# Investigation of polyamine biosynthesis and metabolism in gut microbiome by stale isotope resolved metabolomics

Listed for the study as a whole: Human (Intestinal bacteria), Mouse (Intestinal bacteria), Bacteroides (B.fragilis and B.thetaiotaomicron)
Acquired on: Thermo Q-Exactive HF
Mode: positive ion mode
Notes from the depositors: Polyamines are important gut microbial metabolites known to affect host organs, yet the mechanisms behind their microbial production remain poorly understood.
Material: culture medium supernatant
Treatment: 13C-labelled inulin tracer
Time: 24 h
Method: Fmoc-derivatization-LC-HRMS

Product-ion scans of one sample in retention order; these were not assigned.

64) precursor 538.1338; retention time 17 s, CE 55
51.244 (64), 55.291 (64), 61.833 (70), 67.508 (68), 72.306 (73), 76.417 (72), 91.328 (76), 108.450 (73), 197.445 (76), 242.515 (90), 246.071 (81), 265.786 (100), 531.570 (85)

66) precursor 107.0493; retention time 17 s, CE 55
51.280 (67), 54.106 (89), 60.871 (83), 103.850 (100)

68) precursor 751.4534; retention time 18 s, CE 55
141.922 (80), 240.170 (80), 292.002 (86), 433.087 (100), 495.419 (81)

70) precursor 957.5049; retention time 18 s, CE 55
73.161 (83), 140.428 (85), 159.388 (89), 226.649 (100), 264.267 (82)

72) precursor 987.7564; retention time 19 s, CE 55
82.880 (80), 130.152 (96), 441.722 (92), 477.489 (93), 535.440 (100)

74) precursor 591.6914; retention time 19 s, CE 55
70.915 (80), 103.892 (94), 191.176 (97), 322.041 (99), 439.532 (100), 485.436 (96)

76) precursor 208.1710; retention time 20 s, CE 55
60.212 (97), 68.248 (89), 83.935 (100)

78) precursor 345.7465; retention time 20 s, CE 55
71.704 (100), 75.681 (90), 94.285 (100)

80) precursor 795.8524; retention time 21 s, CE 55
64.014 (76), 218.213 (90), 351.106 (100), 734.892 (91)

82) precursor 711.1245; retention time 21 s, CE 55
50.672 (65), 57.849 (82), 68.677 (100), 105.106 (75), 160.293 (82), 170.127 (97), 176.472 (96), 216.031 (87)

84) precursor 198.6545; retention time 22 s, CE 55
68.047 (83), 125.024 (87), 130.144 (100), 138.091 (85)

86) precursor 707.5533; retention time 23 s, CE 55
59.832 (83), 274.613 (83), 313.208 (84), 380.303 (77), 547.611 (100)

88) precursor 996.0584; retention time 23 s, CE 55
87.949 (84), 105.891 (91), 112.147 (94), 508.852 (100), 647.530 (99)

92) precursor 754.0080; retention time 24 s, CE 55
56.525 (74), 58.867 (71), 59.315 (70), 124.702 (86), 136.620 (100), 152.391 (90), 377.958 (96)

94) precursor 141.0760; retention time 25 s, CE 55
56.803 (77), 102.037 (85), 102.258 (100), 103.582 (100)

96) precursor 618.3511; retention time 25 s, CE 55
72.983 (73), 78.057 (72), 84.093 (77), 309.961 (90), 344.095 (100), 385.182 (87), 506.606 (80)

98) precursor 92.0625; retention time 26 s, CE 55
65.431 (88), 67.496 (100), 71.176 (80), 71.640 (99), 74.887 (81), 75.407 (78), 77.003 (96), 78.480 (85)

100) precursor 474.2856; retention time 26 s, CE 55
145.078 (94), 180.855 (98), 235.167 (100), 314.981 (91)

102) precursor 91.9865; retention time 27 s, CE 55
56.412 (75), 57.012 (75), 72.634 (77), 81.088 (100), 83.870 (88)

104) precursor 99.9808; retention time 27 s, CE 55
50.161 (62), 50.749 (79), 51.391 (64), 53.072 (83), 53.530 (69), 55.885 (77), 60.496 (77), 61.521 (79), 64.098 (79), 65.648 (89), 84.415 (75), 94.917 (100)

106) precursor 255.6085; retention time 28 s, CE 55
53.753 (75), 80.780 (79), 94.809 (74), 95.679 (73), 115.694 (100), 126.338 (73), 212.013 (77), 215.767 (83), 228.874 (83)

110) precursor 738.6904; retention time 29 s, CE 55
53.959 (69), 57.026 (70), 60.045 (72), 63.028 (84), 94.023 (87), 102.085 (73), 616.163 (91), 700.426 (100)

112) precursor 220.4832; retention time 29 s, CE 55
69.515 (100), 70.721 (92), 103.104 (97), 132.823 (99)

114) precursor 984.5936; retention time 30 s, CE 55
79.869 (71), 115.971 (72), 146.125 (84), 319.929 (84), 350.189 (91), 768.890 (83), 810.151 (94), 872.322 (93), 878.982 (100)

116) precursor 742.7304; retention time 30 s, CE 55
316.024 (77), 358.071 (100), 412.838 (85), 482.376 (91)

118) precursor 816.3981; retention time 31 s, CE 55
80.985 (100), 92.919 (85), 141.047 (86), 212.750 (84)

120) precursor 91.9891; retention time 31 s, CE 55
51.369 (80), 57.724 (91), 59.920 (72), 61.225 (100)

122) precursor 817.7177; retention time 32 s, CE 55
86.029 (79), 108.887 (100), 170.891 (87), 301.065 (90), 444.893 (96)

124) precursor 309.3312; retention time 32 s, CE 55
55.082 (76), 98.911 (86), 180.197 (92), 221.793 (100)

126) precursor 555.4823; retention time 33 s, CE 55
61.919 (69), 132.896 (79), 172.924 (68), 241.271 (90), 255.294 (82), 458.971 (100)

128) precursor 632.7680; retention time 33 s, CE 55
104.136 (85), 370.712 (90), 398.083 (86), 428.718 (91), 531.018 (100), 536.069 (98), 565.306 (89)

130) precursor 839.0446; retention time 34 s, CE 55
130.961 (71), 137.003 (68), 228.141 (83), 319.234 (73), 418.142 (71), 466.909 (67), 489.734 (71), 664.828 (70), 701.961 (100)

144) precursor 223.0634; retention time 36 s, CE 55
51.043 (2), 69.048 (3), 72.032 (3), 73.047 (29), 75.027 (3), 79.055 (4), 91.058 (58), 93.070 (13), 150.939 (3), 169.034 (12), 190.999 (5), 205.802 (3), 207.032 (7), 209.011 (100), 210.012 (11), 214.984 (4)

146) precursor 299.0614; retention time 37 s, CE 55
50.933 (3), 65.991 (4), 73.047 (40), 91.058 (100), 93.055 (7), 99.009 (4), 225.043 (19), 226.044 (7), 227.021 (7), 227.041 (8), 266.999 (55), 267.999 (44), 268.997 (56), 283.030 (33), 284.003 (5), 284.031 (32), 285.029 (34), 299.062 (22)

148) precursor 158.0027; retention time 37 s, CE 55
53.039 (2), 55.935 (30), 60.987 (3), 71.930 (4), 72.938 (13), 78.998 (26), 89.940 (2), 90.948 (6), 95.049 (3), 97.008 (100), 106.992 (16), 107.951 (3), 120.024 (3), 125.003 (43), 125.961 (2), 128.951 (8), 135.945 (2), 146.961 (2)

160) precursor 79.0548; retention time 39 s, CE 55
50.016 (1), 51.024 (5), 53.039 (34), 54.043 (1), 55.019 (1), 56.966 (5), 61.011 (2), 63.998 (4), 72.938 (1), 75.936 (1), 77.039 (4), 79.055 (100)

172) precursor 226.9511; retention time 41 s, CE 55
90.977 (100)

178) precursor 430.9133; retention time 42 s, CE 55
90.977 (100), 158.964 (4)

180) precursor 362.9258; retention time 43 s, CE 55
90.977 (100)

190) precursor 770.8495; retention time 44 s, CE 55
90.977 (100), 158.964 (28), 226.951 (6)

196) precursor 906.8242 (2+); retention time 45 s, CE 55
158.964 (100), 226.951 (81), 227.954 (2), 362.926 (3)

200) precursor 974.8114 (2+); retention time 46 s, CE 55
158.964 (99), 226.951 (100), 227.954 (3), 362.926 (6)

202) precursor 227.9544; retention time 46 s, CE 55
90.977 (100), 91.980 (3)

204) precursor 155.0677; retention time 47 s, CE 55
56.339 (91), 57.394 (86), 72.394 (100)

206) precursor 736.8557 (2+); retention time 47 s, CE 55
158.964 (100), 159.967 (3), 226.951 (60), 227.954 (3)

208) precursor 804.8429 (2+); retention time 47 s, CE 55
158.964 (100), 159.967 (2), 226.951 (83), 227.955 (3)

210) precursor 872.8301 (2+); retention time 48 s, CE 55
158.964 (100), 226.951 (99), 227.955 (3), 362.925 (3)

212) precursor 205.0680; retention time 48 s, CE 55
63.918 (59), 108.963 (76), 127.081 (65), 149.023 (100), 174.890 (74), 175.836 (69), 205.068 (79)

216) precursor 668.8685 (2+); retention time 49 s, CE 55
158.964 (100), 159.968 (2), 226.951 (50)

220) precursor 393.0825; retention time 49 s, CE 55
51.590 (85), 55.862 (83), 59.165 (91), 107.544 (99), 109.388 (98), 118.067 (98), 189.472 (93), 208.280 (100), 220.059 (96)

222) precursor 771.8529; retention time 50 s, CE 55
90.977 (100), 158.964 (28), 226.951 (6)

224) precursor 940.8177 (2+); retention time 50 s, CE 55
158.964 (82), 226.951 (100), 227.954 (3), 362.925 (5)

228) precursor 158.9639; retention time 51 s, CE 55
72.783 (4), 84.972 (4), 90.977 (100), 91.374 (4), 94.382 (4), 143.454 (5)

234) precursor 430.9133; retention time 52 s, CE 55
90.977 (100), 158.964 (5)

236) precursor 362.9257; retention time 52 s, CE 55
90.977 (100)

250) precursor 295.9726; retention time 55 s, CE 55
73.048 (4), 90.977 (4), 91.058 (6), 159.998 (100), 266.999 (10), 283.031 (7)

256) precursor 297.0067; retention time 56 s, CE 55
73.047 (9), 91.058 (16), 159.998 (100), 161.002 (3), 225.043 (6), 227.022 (3), 266.999 (20), 267.999 (3), 283.030 (14)

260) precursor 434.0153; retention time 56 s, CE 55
159.998 (100), 161.001 (3)

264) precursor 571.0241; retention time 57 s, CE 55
159.998 (100), 161.002 (3)

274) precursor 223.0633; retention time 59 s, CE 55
56.902 (3), 57.071 (4), 66.897 (3), 73.047 (35), 79.055 (3), 91.058 (61), 93.037 (3), 93.070 (19), 130.136 (3), 151.023 (5), 169.034 (7), 196.975 (4), 207.032 (6), 209.011 (100), 210.011 (15), 214.986 (5)

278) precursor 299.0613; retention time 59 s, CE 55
73.047 (24), 74.047 (3), 91.058 (48), 92.057 (2), 93.054 (8), 159.998 (100), 161.001 (15), 162.002 (4), 162.014 (4), 225.022 (2), 225.042 (8), 226.042 (3), 227.020 (3), 227.041 (3), 229.001 (2), 266.999 (25), 267.999 (28), 268.997 (25), 283.029 (21), 284.031 (17), 285.027 (15), 299.061 (13)

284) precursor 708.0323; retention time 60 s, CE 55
159.998 (100), 161.002 (3)

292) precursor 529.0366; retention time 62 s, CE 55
159.998 (100), 161.001 (3), 273.029 (4), 295.010 (3), 392.027 (5)
